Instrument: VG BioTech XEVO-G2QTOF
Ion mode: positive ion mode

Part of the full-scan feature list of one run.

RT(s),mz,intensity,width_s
21,182.987,5.6e2,4
25,182.982,5.3e2,3
25,163.941,4.4e2,2
28,182.983,4.3e2,3
36,182.985,5.1e2,5
44,110.008,4.6e4,5
44,223.989,2.3e4,5
44,128.019,1.8e4,5
44,151.035,1.4e4,5
44,112.006,7.9e3,5
44,111.010,7.8e3,5
44,224.990,7.1e3,5
44,225.987,6.9e3,5
44,202.971,6.6e3,5
44,182.962,6.6e3,6
44,201.974,5.6e3,5
44,132.998,3.7e3,5
44,152.037,2.9e3,5
44,86.992,2.8e3,5
44,114.987,2.8e3,5
44,384.927,2.7e3,6
44,640.887,2.4e3,5
44,153.032,2.4e3,5
44,156.014,2.3e3,5
44,105.003,2.1e3,5
44,184.960,2.0e3,5
44,269.949,1.5e3,6
44,82.537,7.4e2,3
44,94.045,6.9e2,6
44,73.532,6.9e2,5
44,134.995,6.4e2,5
44,68.981,5.5e2,5
44,82.014,5.3e2,6
45,268.948,2.7e3,5
45,133.999,8.0e2,5
51,212.844,8.1e3,4
52,173.128,1.6e4,4
52,160.097,1.2e4,5
52,176.092,4.8e3,4
52,104.107,4.3e3,4
52,142.086,3.4e3,3
52,219.027,3.3e3,4
52,158.081,7.2e2,4
52,304.148,4.7e2,6
53,148.060,1.9e4,4
53,130.050,1.7e4,5
53,84.044,1.4e3,4
53,249.037,1.3e3,4
53,102.055,1.3e3,6
54,247.058,2.4e3,7
54,134.081,4.5e2,5
56,116.070,3.6e3,4
56,98.984,9.0e2,13
56,490.163,4.4e2,7
57,381.079,2.8e4,6
57,142.122,1.6e4,4
57,193.071,6.5e3,3
57,127.038,3.4e3,5
57,129.054,2.9e3,3
57,175.107,2.8e3,4
57,157.049,2.3e3,5
57,139.039,1.9e3,3
57,261.038,1.9e3,6
57,147.066,1.8e3,3
57,111.043,1.7e3,5
57,145.049,1.6e3,5
57,172.097,1.4e3,8
57,189.039,1.2e3,5
57,396.035,1.1e3,5
57,490.182,1.1e3,7
57,95.049,9.7e2,3
57,85.028,9.4e2,5
57,275.993,9.1e2,5
57,115.038,8.7e2,4
57,738.152,7.1e2,3
57,185.128,6.5e2,4
57,335.071,6.3e2,8
57,69.034,6.2e2,5
57,190.108,5.5e2,9
57,228.048,4.7e2,3
57,99.045,4.4e2,5
57,166.086,4.1e2,7
58,132.138,5.2e3,4
58,130.122,2.4e3,4
58,177.039,1.7e3,4
58,141.018,1.3e3,4
58,128.107,1.3e3,5
58,174.076,1.2e3,4
58,95.013,9.9e2,3
58,325.116,8.7e2,5
58,128.071,6.1e2,3
58,97.028,4.7e2,6
58,336.012,4.5e2,5
59,118.086,2.6e3,6
59,277.032,8.4e2,7
59,72.081,5.0e2,6
60,308.092,1.1e4,6
60,179.049,1.1e3,6
61,144.103,4.3e2,5
63,405.009,5.2e2,11
63,277.028,4.5e2,7
65,277.932,5.0e2,11
66,160.060,1.2e3,5
66,277.937,6.5e2,6
67,277.973,2.3e3,7
67,321.962,1.1e3,10
67,205.951,9.1e2,9
67,322.969,8.6e2,6
70,177.040,8.0e2,5
70,202.952,4.8e2,6
72,118.086,1.5e3,7
72,174.076,5.5e2,6
73,141.958,4.8e2,11
74,130.122,1.2e3,5
74,263.955,5.7e2,9
76,438.974,1.4e3,8
76,219.098,4.2e2,5
77,132.138,3.8e3,5
77,128.107,1.1e3,6
77,335.942,6.0e2,23
78,394.985,7.4e2,18
80,142.122,5.4e2,8
81,150.057,1.1e3,8
81,133.031,4.7e2,8
81,277.034,4.5e2,8
83,179.048,1.7e3,7
84,308.091,2.0e4,7
84,233.058,8.1e2,7
84,162.022,5.0e2,10
87,172.096,5.1e2,10
88,435.984,4.9e2,6
89,129.018,1.4e4,18
89,139.002,9.6e3,10
89,393.983,5.5e3,19
89,437.973,5.1e3,18
89,157.013,4.9e3,18
89,147.028,3.0e3,20
89,230.990,2.8e3,19
89,407.028,6.5e2,7
89,212.007,5.6e2,9
90,111.007,2.8e3,18
90,175.023,2.3e3,18
90,193.033,6.3e2,8
90,215.016,5.8e2,11
91,440.984,5.2e2,17
94,394.988,4.3e2,3
96,130.050,8.4e2,7
96,393.986,8.1e2,2
97,291.952,4.9e2,9
99,158.959,4.4e2,2
99,202.950,4.8e2,7
100,147.027,4.4e2,2
101,141.958,6.6e2,8
105,142.122,5.7e2,4
105,183.079,4.7e2,4
106,198.149,6.5e2,6
106,157.015,4.2e2,7
106,165.055,2.4e3,6
107,182.081,5.5e3,4
107,101.023,1.4e3,4
107,136.075,1.1e3,5
107,251.140,4.4e2,7
109,307.084,8.1e2,7
109,132.102,1.2e4,8
110,86.096,2.7e3,7
110,121.064,1.0e3,4
110,138.091,4.4e2,4
111,268.105,1.8e3,4
115,284.098,8.1e2,4
115,202.180,3.1e3,4
115,142.124,6.5e2,4
115,200.164,4.2e3,6
115,152.056,1.3e3,3
115,142.121,6.5e2,5
115,186.076,6.0e2,4
118,476.122,4.9e2,1
121,202.951,4.6e2,3
121,130.966,5.3e2,22
121,203.082,4.4e2,2
121,221.091,4.9e2,4
122,120.080,5.7e2,10
124,151.075,1.0e3,4
124,168.103,6.5e2,3
124,303.085,1.4e3,4
124,476.122,5.2e2,3
124,168.101,4.4e2,4
124,166.086,1.3e3,9
126,210.075,4.8e2,1
126,605.235,6.6e2,2
126,538.127,8.3e2,3
127,131.069,5.7e2,2
127,271.074,1.0e3,4
128,181.065,4.8e2,3
129,88.112,4.4e2,3
130,163.039,4.8e3,4
130,271.077,5.6e2,3
130,355.102,1.6e3,6
131,411.068,8.6e2,4
134,251.139,5.0e3,3
134,123.044,9.8e2,3
136,209.092,4.8e2,3
136,192.064,5.3e2,5
137,166.086,4.1e4,4
137,120.080,2.0e4,4
137,149.059,1.2e3,3
137,131.049,1.2e3,4
137,131.048,1.1e3,5
144,221.093,5.3e2,4
145,220.118,4.8e3,3
146,251.139,1.0e4,4
147,158.082,4.7e2,6
148,203.138,1.6e3,3
148,355.097,4.2e2,3
148,355.102,4.4e2,3
149,158.082,4.2e2,4
150,235.144,7.3e2,4
152,484.204,5.0e2,2
153,954.347,4.9e2,4
153,206.044,2.5e3,3
155,484.205,4.3e2,1
155,335.110,4.2e2,2
156,266.158,4.3e2,1
156,484.200,4.7e2,2
157,158.961,1.5e3,31
157,792.293,5.8e2,3
157,130.966,5.6e2,29
157,984.350,4.2e2,5
159,298.096,6.6e2,5
160,710.201,4.0e3,5
160,242.138,3.7e3,4
160,355.102,3.0e3,5
160,515.117,2.2e3,5
160,517.132,1.8e3,5
160,142.085,8.6e2,4
160,735.650,8.1e2,5
160,499.124,6.0e2,4
162,265.155,8.0e3,5
162,163.038,2.0e3,6
162,705.166,8.4e2,6
162,165.055,4.5e2,5
163,147.042,5.7e2,6
163,448.194,1.8e3,3
164,169.050,4.2e2,3
165,803.138,5.7e2,10
165,708.189,4.6e2,5
166,660.170,1.5e3,6
166,402.577,7.7e2,4
166,273.057,5.5e2,4
166,792.284,4.6e2,3
166,518.138,4.1e2,10
166,747.151,7.2e2,5
167,710.188,1.0e3,6
168,913.271,5.5e2,5
168,188.070,1.1e4,4
168,205.097,6.0e3,4
168,913.291,7.5e2,5
171,747.135,6.4e2,7
171,735.654,5.1e2,4
172,709.198,1.8e4,5
172,726.224,6.1e2,7
172,516.115,5.8e2,5
172,707.182,3.2e3,6
172,515.119,2.4e3,5
172,705.167,8.2e2,10
172,1417.383,7.5e2,5
172,447.112,6.1e2,4
173,691.188,3.8e3,5
174,265.155,6.0e3,4
174,242.139,3.5e3,4
174,142.087,7.1e2,4
174,295.063,6.6e2,5
174,487.124,6.3e2,2
174,726.215,5.1e2,3
175,692.208,4.8e2,7
176,627.157,5.5e3,4
176,465.102,9.1e2,3
176,773.216,6.2e2,4
179,595.169,8.2e2,4
180,613.181,1.1e3,3
181,235.076,1.0e3,2
181,130.159,8.1e2,3
181,365.140,4.7e2,3
182,710.213,5.3e2,5
182,235.073,1.4e3,3
182,149.074,6.2e2,3
184,190.049,1.7e3,6
184,543.136,5.5e2,8
184,515.123,4.2e2,7
185,163.039,1.7e5,6
185,355.102,1.0e5,5
185,559.111,1.1e4,5
185,393.058,4.3e3,8
185,145.028,1.7e3,6
185,337.092,1.6e3,5
185,707.184,1.3e3,5
185,181.050,1.3e3,8
185,515.118,9.2e2,7
185,763.113,5.7e2,6
185,517.137,4.4e2,9
187,400.159,2.1e3,6
187,736.159,1.3e3,7
187,1116.200,5.4e2,9
188,353.087,2.1e3,9
188,728.172,5.0e2,8
189,365.063,1.3e3,4
189,551.123,6.2e2,8
189,611.161,4.9e2,3
190,147.044,2.0e3,5
190,217.155,1.9e3,4
190,165.055,1.7e3,5
190,354.094,4.7e2,13
191,535.144,7.2e2,3
192,219.102,7.0e2,5
195,217.155,4.4e3,4
195,200.128,5.6e2,4
195,158.961,9.5e2,13
197,441.116,9.3e2,3
198,293.115,1.5e3,3
198,423.182,7.9e2,3
198,478.151,2.4e3,5
198,147.043,7.8e2,2
198,165.050,4.6e2,4
199,595.167,1.1e3,3
199,165.055,4.5e2,4
200,709.196,5.3e2,9
200,746.184,4.6e2,5
201,177.055,2.2e3,4
201,195.065,1.6e3,5
201,469.146,7.9e2,4
201,395.075,5.6e2,3
201,408.633,4.3e2,4
204,163.038,7.0e4,5
204,355.102,1.1e4,5
204,353.087,4.9e3,6
204,393.057,4.1e3,5
204,193.070,2.7e3,5
204,181.048,2.5e3,6
204,559.111,1.8e3,5
204,400.162,1.3e3,5
204,398.142,9.8e2,5
204,145.028,8.1e2,6
204,157.049,5.5e2,4
204,1116.193,4.9e2,6
204,209.150,4.4e2,5
204,707.175,4.3e2,7
205,179.033,4.9e3,4
205,391.042,2.9e3,4
207,341.137,1.4e3,4
207,478.151,7.2e2,4
208,240.159,2.9e4,5
208,207.138,8.3e3,4
208,189.127,8.4e2,5
208,611.156,4.8e2,4
211,233.084,8.8e2,5
211,595.165,6.3e2,5
211,147.044,1.3e4,4
211,339.108,5.8e3,4
211,165.053,4.3e2,4
212,433.114,4.6e2,4
213,235.180,3.6e4,4
214,337.093,5.1e2,3
215,355.098,5.4e2,9
215,110.020,4.4e2,6
220,493.587,4.9e2,6
222,932.242,2.0e4,8
222,177.054,3.2e3,3
222,369.115,1.4e3,4
222,465.102,5.8e2,4
222,936.238,4.6e2,5
222,534.615,4.2e2,6
223,219.147,5.5e2,3
224,916.248,8.7e3,6
225,611.161,1.1e3,5
228,339.106,2.1e3,4
228,433.146,7.1e2,5
229,224.164,1.7e4,5
229,147.044,1.7e4,4
229,165.054,1.0e3,4
230,620.257,5.0e2,7
230,517.135,5.1e2,8
230,377.066,4.4e2,2
231,622.272,6.1e2,2
232,572.273,8.5e2,6
233,648.212,1.2e4,5
234,177.054,1.2e3,4
234,777.267,6.6e2,4
234,535.149,6.5e2,4
234,343.082,5.1e2,4
236,611.161,1.0e4,4
236,303.050,2.7e3,4
236,465.103,1.4e3,4
236,627.181,4.1e2,5
238,130.966,4.6e2,4
239,834.278,8.5e2,4
239,111.019,4.3e2,8
239,158.961,1.3e3,22
239,433.112,6.2e2,3
239,343.085,5.2e2,4
239,111.022,4.2e2,5
239,110.020,4.1e2,3
